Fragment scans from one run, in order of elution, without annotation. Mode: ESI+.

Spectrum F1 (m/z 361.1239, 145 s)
288.028 100
251.084 25
306.046 21
163.029 11
110.098 9
100.077 8
289.037 8
188.016 7
174.000 7
346.110 6
181.040 6
187.009 6
193.100 6
244.040 6
352.240 6
108.083 5
102.930 5

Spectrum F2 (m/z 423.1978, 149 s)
423.199 100
303.100 1

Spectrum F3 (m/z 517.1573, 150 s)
301.059 100
319.070 34
302.063 15
320.073 5
273.064 3
229.039 2
163.028 2
303.064 2
255.054 1
203.023 1
159.033 1
247.049 1
191.022 1
185.012 1

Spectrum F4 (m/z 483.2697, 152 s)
167.081 100
83.086 20
249.159 13
149.071 12
168.085 10
193.097 3
121.076 2
250.163 2
123.092 2
267.170 2
84.089 2
179.082 1
101.096 1

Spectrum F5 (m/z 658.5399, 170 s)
205.987 100
175.977 50
266.044 46
135.945 24
380.036 24
223.998 14
153.956 13
352.048 10
193.987 10
196.006 9
379.042 8
351.053 7
203.995 6
236.038 6
177.994 5
266.003 5
247.991 5
125.962 3
219.008 2
192.011 2
440.093 2
333.043 2
334.039 2
195.989 2
238.018 2
173.983 2
264.053 2
179.001 2

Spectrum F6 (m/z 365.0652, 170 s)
191.023 100
163.028 97
365.065 37
181.038 29
209.033 20
119.002 17
84.960 8
137.012 8
145.017 8
192.026 6
164.031 5
100.991 5
182.042 2
89.060 2
87.044 1
210.037 1
155.070 1
102.971 1
161.012 1
241.049 1

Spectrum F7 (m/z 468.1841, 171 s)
468.185 100
451.159 8
277.120 7
362.121 6
303.095 5
452.170 4
188.081 2
214.060 2
425.187 1
89.061 1
193.100 1
155.072 1
279.085 1
363.130 1
336.146 1
151.036 1
173.082 1
103.077 1
217.109 1
320.127 1
171.067 1
163.030 1
174.045 1
283.120 1
395.133 1
91.925 1
99.045 1

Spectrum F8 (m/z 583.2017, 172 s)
303.095 100
304.098 18
305.100 2

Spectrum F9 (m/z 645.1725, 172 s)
365.065 100
191.023 92
163.028 62
383.076 19
366.069 19
209.033 18
181.038 17
145.017 6
119.002 6
192.026 5
384.079 4
137.012 3
367.070 3
164.031 2
84.960 2
100.991 2
599.295 1

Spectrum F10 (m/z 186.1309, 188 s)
163.115 100
93.037 52
79.022 42
95.016 28
145.104 19
75.027 14
163.940 12
107.053 12
181.951 11
164.117 11
123.945 10
155.070 8
128.951 8
167.065 7
81.001 7
181.125 7
146.961 7
77.006 7
105.935 6
88.022 5
90.948 5
83.086 5
121.068 5
81.070 5
131.063 4
96.996 4
135.945 4
99.045 3

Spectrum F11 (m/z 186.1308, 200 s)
163.115 100
93.037 50
79.022 41
95.016 30
145.104 19
75.027 15
164.117 12
107.053 11
163.940 9
81.001 8
181.951 6
181.125 6
77.006 6
123.945 6
155.070 5
96.996 5
121.068 4
105.935 4
128.951 4
146.961 4
88.022 4
81.070 4
90.948 4
83.086 3
127.093 3
135.945 2
80.021 2
135.083 2

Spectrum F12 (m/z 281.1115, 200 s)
219.076 100
237.087 40
89.060 32
107.072 31
193.097 30
220.080 16
175.050 14
147.057 10
238.094 7
149.071 7
193.061 7
259.090 4
103.076 4
194.100 4
121.076 4
219.047 3
277.096 3
119.051 2
237.065 2
259.065 2
100.077 2
124.077 2
106.066 2
175.089 2
133.088 2
176.056 2
123.093 2
149.098 2

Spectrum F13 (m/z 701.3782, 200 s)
701.372 100
224.045 1
575.187 1
126.855 1
440.727 1

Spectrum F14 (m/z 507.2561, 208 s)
507.256 100
123.093 1

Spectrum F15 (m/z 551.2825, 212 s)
551.283 100
550.281 2

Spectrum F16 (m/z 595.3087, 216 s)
595.309 100
123.092 1

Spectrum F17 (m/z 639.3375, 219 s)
639.335 100
331.126 2

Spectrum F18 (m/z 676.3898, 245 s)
226.180 100
155.070 55
433.207 55
227.183 16
434.210 14
173.081 12
180.174 11
244.190 10
217.107 10
111.044 6
244.067 6
389.180 6
156.073 5
163.148 5
245.067 4
198.185 3
83.086 3
181.159 3
83.050 2
208.169 2
81.070 2
244.227 2
129.055 2
390.183 2
435.212 2
245.196 2
127.075 2
95.086 2

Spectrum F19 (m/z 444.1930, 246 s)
228.092 100
155.070 26
229.091 24
257.087 14
164.068 12
173.073 9
142.073 8
258.089 3
206.078 3
156.073 2
259.085 2
151.078 2
165.068 2
275.097 2
103.076 2
111.044 2
174.072 2
143.072 2
147.050 1
83.050 1
161.066 1
206.097 1
143.055 1
187.081 1
109.050 1

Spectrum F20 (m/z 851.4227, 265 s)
851.423 100
155.070 2
173.081 1
156.076 1
111.045 1
217.110 1
89.061 1

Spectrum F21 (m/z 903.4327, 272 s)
155.070 100
217.107 37
259.107 33
173.081 31
193.097 23
111.044 19
433.206 18
365.170 17
149.071 17
261.133 10
649.306 10
213.102 9
156.073 8
231.112 8
83.050 7
303.134 6
129.055 6
175.050 5
175.087 5
260.110 5
581.269 5
389.180 5
434.210 5
215.118 4
218.110 4
127.075 4
199.096 4
241.097 4

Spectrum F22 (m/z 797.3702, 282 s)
155.070 100
259.107 42
173.081 27
217.107 22
111.044 19
193.097 16
797.369 13
231.113 12
156.074 11
303.134 10
149.071 8
213.102 8
83.050 7
433.206 7
175.050 7
241.097 7
285.123 6
260.111 6
365.170 6
475.207 6
129.055 5
175.087 4
218.110 4
174.084 4
127.075 4
519.233 4
389.180 4
261.133 4

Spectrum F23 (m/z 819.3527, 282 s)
819.351 100
155.070 17
173.081 6
217.107 5
219.076 4
111.044 3
775.367 2
389.182 2
129.056 1
83.051 1
193.100 1
261.137 1
433.215 1
89.061 1
103.077 1
101.061 1

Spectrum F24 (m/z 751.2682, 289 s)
751.267 100
155.070 3
361.118 3
273.064 3
103.076 3
89.060 2
251.080 2
317.091 2
133.086 2
427.136 1
173.083 1
87.045 1
471.162 1
291.080 1
219.079 1
217.111 1
147.103 1
376.139 1
149.072 1

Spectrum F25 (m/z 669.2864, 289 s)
155.070 100
219.076 68
217.107 44
173.081 41
389.180 21
111.044 19
261.133 18
281.113 11
433.206 11
156.073 9
325.139 9
220.080 9
435.175 8
669.287 8
237.087 7
263.102 7
83.050 6
218.110 5
129.055 5
477.233 5
89.060 4
199.096 4
107.070 4
390.183 4
127.075 4
391.146 4
174.084 4
101.060 3

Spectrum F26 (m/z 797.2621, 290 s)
361.117 100
251.080 81
471.153 24
273.064 20
362.120 16
163.028 9
155.070 7
252.083 7
472.157 6
317.090 6
291.074 5
255.054 5
577.215 4
217.107 3
87.045 3
181.038 2
433.207 2
299.080 2
207.053 2
274.067 2
145.016 2
173.080 2
363.120 2
103.076 1
578.220 1
111.044 1
219.076 1
86.097 1

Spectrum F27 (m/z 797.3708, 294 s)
155.070 100
259.107 57
173.081 26
111.044 23
217.107 22
231.113 20
193.097 18
303.133 16
797.369 11
149.071 10
260.111 10
213.102 10
175.050 9
156.073 8
365.170 8
241.097 8
83.050 8
129.055 7
475.206 7
433.207 6
127.075 5
261.133 4
519.234 4
285.123 4
215.118 4
347.160 4
649.306 4
175.087 4

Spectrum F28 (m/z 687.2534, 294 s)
687.262 100
155.070 4
217.107 2
173.081 1
111.046 1
251.084 1
219.080 1
89.061 1
101.061 1
376.088 1
156.076 1

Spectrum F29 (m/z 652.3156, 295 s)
155.070 100
156.073 47
217.107 25
173.081 22
157.075 21
111.044 20
218.110 16
174.084 11
652.314 11
219.112 11
83.050 9
112.048 6
175.086 5
127.075 5
607.285 5
129.055 3
391.186 3
435.212 3
158.078 3
608.289 3
101.060 3
199.096 2
113.060 2
84.053 2
128.079 2
83.086 2
390.183 2
89.024 2

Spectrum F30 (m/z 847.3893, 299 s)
847.392 100
155.070 2
173.083 1

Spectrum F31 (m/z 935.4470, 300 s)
935.445 100
155.071 2
273.069 1
251.084 1
156.076 1
173.082 1
111.045 1

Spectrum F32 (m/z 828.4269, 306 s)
155.070 100
101.060 56
217.107 38
433.206 30
173.081 22
111.044 15
317.159 13
649.305 12
156.073 9
261.133 8
434.211 7
389.180 5
83.050 4
650.310 4
533.259 4
129.054 4
218.110 4
127.076 4
163.096 4
199.096 3
102.063 3
318.162 3
89.060 3
174.084 2
345.154 2
99.044 2
103.075 2
113.060 2

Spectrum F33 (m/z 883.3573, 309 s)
883.357 100
155.070 13
217.107 5
173.081 5
219.076 4
111.044 2
433.206 2
709.313 2
735.297 2
389.180 2
261.137 1
717.301 1
647.256 1
710.332 1
736.316 1
543.251 1
718.300 1
149.073 1
83.050 1
561.259 1
475.214 1
839.381 1
129.056 1

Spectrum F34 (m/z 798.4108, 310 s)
155.070 100
173.081 31
217.107 29
433.206 17
693.332 16
111.044 15
261.133 14
649.306 10
156.074 10
389.180 7
694.335 6
137.060 6
477.233 5
83.050 4
129.055 4
199.096 4
127.075 4
434.210 4
650.309 3
218.110 3
89.060 3
174.084 3
605.282 3
181.086 2
109.065 2
101.060 2
262.136 2
287.149 2

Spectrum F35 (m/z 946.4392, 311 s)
155.070 100
219.076 44
217.107 38
173.081 30
433.206 18
111.044 18
156.073 8
261.133 8
649.305 7
281.113 7
389.180 6
83.050 5
220.079 5
435.174 5
129.055 5
929.411 5
263.102 4
434.210 4
325.139 4
107.071 4
199.096 4
218.110 4
127.075 3
89.060 3
930.414 3
650.308 3
174.084 3
201.066 2

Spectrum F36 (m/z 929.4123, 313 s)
155.070 100
219.076 42
217.107 36
173.081 30
111.044 19
433.206 15
156.073 8
261.133 8
83.050 6
649.306 6
389.180 6
281.113 5
220.079 5
263.102 4
127.075 4
129.055 4
199.096 4
435.173 4
218.110 4
325.139 4
89.060 3
107.070 3
434.210 3
175.050 3
174.084 2
201.066 2
101.060 2
113.060 2

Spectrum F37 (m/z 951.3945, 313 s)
951.393 100
155.070 2
907.402 2
908.422 1
777.366 1
156.075 1
219.079 1
173.083 1
759.347 1
217.108 1

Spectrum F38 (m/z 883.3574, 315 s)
883.357 100
155.070 16
173.081 5
217.110 5
219.076 4
111.046 3
433.207 2
389.181 2
735.290 2
709.328 2
561.263 1
149.073 1
717.294 1
543.253 1
261.137 1
129.056 1
113.061 1

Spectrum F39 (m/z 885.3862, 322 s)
155.070 100
219.076 44
217.107 36
173.081 35
111.044 17
433.207 13
389.180 12
261.133 10
156.074 8
83.050 7
281.113 6
325.139 6
435.175 6
220.080 6
605.280 6
129.055 5
127.075 5
263.103 5
218.110 4
199.097 4
89.060 4
237.087 3
885.385 3
101.060 3
174.084 3
345.153 3
390.184 3
434.210 2

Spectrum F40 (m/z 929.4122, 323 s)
155.070 100
219.076 47
217.107 38
173.081 29
111.044 20
433.206 18
156.073 9
261.133 8
389.180 7
281.113 7
325.139 7
649.306 7
220.079 6
83.050 6
435.174 6
107.071 5
218.110 5
434.209 4
263.102 4
127.075 4
199.096 4
129.055 4
89.060 3
174.084 3
650.309 3
477.232 2
347.160 2
929.411 2

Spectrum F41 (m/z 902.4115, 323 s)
155.070 100
219.076 49
217.107 38
173.081 36
111.044 16
433.207 13
389.180 12
261.133 10
156.073 8
325.139 8
281.113 7
435.174 7
605.280 6
885.385 6
220.080 6
83.050 6
263.102 5
129.055 5
127.075 4
218.110 4
886.389 4
237.087 4
434.210 3
199.096 3
174.084 3
107.070 3
477.233 3
606.283 3

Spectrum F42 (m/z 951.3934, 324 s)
951.393 100
907.405 2
908.405 1
155.072 1
759.355 1
777.364 1
475.212 1
473.205 1
302.310 1

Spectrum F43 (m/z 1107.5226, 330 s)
1107.518 100
155.070 6
156.076 2
111.046 2
173.083 2
217.109 1
83.050 1

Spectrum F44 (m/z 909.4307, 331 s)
155.070 100
173.081 25
217.107 23
111.044 16
156.073 9
83.050 6
261.133 6
433.206 6
389.180 6
127.075 4
909.431 4
129.055 4
199.096 3
218.110 3
101.060 2
174.084 2
137.060 2
477.232 2
113.060 2
345.154 2
865.405 2
434.210 1
83.086 1
649.307 1
89.060 1
390.183 1
89.024 1

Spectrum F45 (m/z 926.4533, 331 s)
155.070 100
173.081 25
217.107 23
111.044 14
909.431 10
156.073 9
261.133 6
910.435 6
433.207 5
83.050 5
389.180 4
127.075 4
129.055 4
199.096 3
137.060 2
218.110 2
101.060 2
174.084 2
865.407 2
477.232 2
113.060 2
345.154 2
866.406 2
83.086 1
911.437 1
89.060 1
434.210 1
390.183 1

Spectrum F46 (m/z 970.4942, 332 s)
155.070 100
173.081 30
217.107 23
111.044 14
156.074 8
433.207 7
953.459 7
389.180 6
83.050 6
261.133 5
954.464 4
129.055 4
127.075 4
89.060 4
199.096 4
137.060 3
218.113 3
649.305 2
174.084 2
83.086 2
113.061 2
101.060 2
345.160 2
133.087 1
305.165 1
605.292 1
909.453 1
89.025 1

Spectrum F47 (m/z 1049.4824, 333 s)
155.070 100
173.081 38
111.044 37
217.107 30
129.055 13
229.107 10
83.050 10
156.076 9
433.206 8
1049.477 6
389.180 6
101.061 6
175.078 4
127.077 4
261.133 4
199.100 4
218.111 3
174.086 3
147.066 3
185.083 3
123.082 3
649.320 3
371.176 2
147.082 2
265.112 2
112.049 2
390.190 2
221.084 2

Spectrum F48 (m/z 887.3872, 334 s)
887.387 100
155.072 1

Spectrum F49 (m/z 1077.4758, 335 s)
155.070 100
219.076 33
259.107 30
149.071 28
217.107 28
173.081 25
193.097 24
111.044 21
365.170 18
433.207 8
303.133 8
156.073 8
231.112 7
241.097 7
83.050 7
175.087 7
261.133 6
129.055 6
347.159 5
107.070 5
260.111 5
581.271 4
215.118 4
213.102 4
127.076 4
175.050 4
220.079 4
285.128 3

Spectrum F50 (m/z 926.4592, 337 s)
155.070 100
217.107 30
173.081 29
111.044 18
433.207 16
156.073 8
389.180 8
261.133 7
199.096 7
83.050 6
649.306 6
129.055 5
865.406 4
127.075 4
137.060 3
218.110 3
434.210 3
477.232 3
605.280 3
101.060 2
81.070 2
909.427 2
345.155 2
109.065 2
415.197 2
83.086 2
650.306 2
113.060 2

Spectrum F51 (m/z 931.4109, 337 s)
931.414 100
155.070 28
217.107 10
173.081 8
219.076 7
111.045 5
156.074 5
433.215 3
261.136 2
83.051 2
129.056 2
473.207 2
218.111 1
220.082 1
89.061 1
101.061 1
174.086 1
103.077 1
697.314 1
887.388 1
434.216 1
715.322 1
389.182 1
671.291 1
281.115 1
127.077 1
113.061 1
605.291 1

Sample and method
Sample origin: Homo sapiens
MS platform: Q Exactive
Study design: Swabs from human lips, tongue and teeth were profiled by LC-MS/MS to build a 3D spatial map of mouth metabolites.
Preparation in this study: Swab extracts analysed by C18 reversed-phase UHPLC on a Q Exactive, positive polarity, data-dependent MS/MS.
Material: mouth swab
Method: C18 RP-UHPLC, Q Exactive, positive mode
Data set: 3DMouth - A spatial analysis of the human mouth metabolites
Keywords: Human, Swab, Mouth, Teeth
